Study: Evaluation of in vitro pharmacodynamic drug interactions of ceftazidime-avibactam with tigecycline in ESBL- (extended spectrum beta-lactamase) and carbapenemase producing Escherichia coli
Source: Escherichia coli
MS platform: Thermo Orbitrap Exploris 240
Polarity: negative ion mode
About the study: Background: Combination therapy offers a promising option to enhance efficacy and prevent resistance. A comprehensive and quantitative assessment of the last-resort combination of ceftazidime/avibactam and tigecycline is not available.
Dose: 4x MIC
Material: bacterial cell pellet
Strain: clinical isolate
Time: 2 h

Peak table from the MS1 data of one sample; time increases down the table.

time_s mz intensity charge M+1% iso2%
534 783.0250 8.0e5 - - -
534 799.0459 6.9e5 - - -
534 304.9497 6.6e5 - - -
534 386.9240 6.5e5 - - -
534 551.0537 5.1e5 - - -
534 865.0272 4.7e5 - - -
534 468.8892 4.3e5 - - -
535 140.9934 1.6e6 - - -
535 305.0128 1.3e6 - - -
535 456.0173 9.4e5 - - -
535 469.0113 9.4e5 - - -
535 872.0359 6.1e5 - - -
535 387.0478 6.1e5 - - -
535 308.0308 4.1e5 - - -
535 358.9953 3.6e5 - - -
535 223.0652 3.2e5 - - -
535 881.0488 2.9e5 - - -
535 656.9960 2.3e5 - - -
536 387.0136 1.3e6 - - -
536 374.0144 1.0e6 - - -
536 283.0286 5.9e5 - - -
536 731.0117 3.4e5 - - -
536 225.0242 7.8e5 - - -
536 92.0475 6.1e5 - - -
536 305.0936 6.1e5 - - -
536 636.0432 5.2e5 - - -
536 387.0056 5.2e5 - - -
536 386.9198 5.2e5 - - -
536 222.9743 2.5e5 - - -
536 621.0234 2.0e5 - - -
537 554.0399 4.7e5 - - -
537 523.0010 1.9e5 - - -
538 305.0350 1.0e6 - - -
538 809.0217 3.2e5 - - -
538 88.5610 1.3e5 - - -
538 831.0346 4.5e5 - - -
538 416.0533 3.7e5 - - -
538 662.0613 2.3e5 - - -
538 137.7593 1.5e5 - - -
539 338.0569 1.1e6 - - -
539 584.0653 7.6e5 - - -
539 666.0683 5.8e5 - - -
539 580.0584 2.4e5 - - -
539 492.9906 2.1e5 - - -
539 117.2585 2.0e5 - - -
539 410.9878 1.6e5 - - -
540 420.0601 1.5e6 - - -
540 502.0629 9.8e5 - - -
540 498.0557 3.6e5 - - -
540 748.0712 3.5e5 - - -
540 731.0116 2.8e5 - - -
540 472.0037 2.8e5 - - -
540 170.0436 5.6e5 - - -
540 256.0537 4.7e5 - - -
540 304.9523 3.7e5 - - -
540 468.8946 2.5e5 - - -
540 509.0217 2.4e5 - - -
540 143.0236 1.6e5 - - -
540 568.0094 1.5e5 - - -
541 92.0475 1.4e6 - - -
541 529.0377 3.4e5 - - -
541 768.0198 2.3e5 - - -
541 727.0187 1.6e5 - - -
541 293.0115 1.3e5 - - -
541 334.0498 3.0e5 - - -
541 82.0030 2.1e5 - - -
542 88.0404 4.9e5 - - -
542 545.0150 1.7e5 - - -
542 307.9978 1.3e5 - - -
543 387.0136 5.8e5 - - -
543 649.0087 5.4e5 - - -
543 427.0188 2.8e5 - - -
543 381.0098 2.3e5 - - -
543 111.0201 1.4e5 - - -
543 196.9944 4.4e5 - - -
543 574.9932 2.6e5 - - -
543 405.0871 2.5e5 - - -
543 388.9850 1.1e5 - - -
543 846.0282 9.8e4 - - -
543 686.0169 8.6e4 - - -
544 403.0005 9.0e5 1 11 -
544 485.0032 8.3e5 1 16 -
544 554.0067 1.6e5 - - -
544 891.0234 1.5e5 - - -
544 448.0368 9.5e4 - - -
544 241.0806 1.0e6 1 10 -
544 305.0364 4.2e5 - - -
544 738.9989 2.3e5 - - -
544 821.0014 2.1e5 - - -
544 223.0273 1.9e5 - - -
544 605.0036 1.2e5 - - -
544 552.9904 1.1e5 - - -
544 802.0132 9.6e4 - - -
545 143.9915 1.0e6 - - -
545 159.0776 8.1e5 - - -
545 390.0011 3.4e5 - - -
545 323.0838 3.3e5 - - -
545 244.0551 2.0e5 - - -
545 276.9918 1.4e5 - - -
545 171.1028 8.9e4 - - -
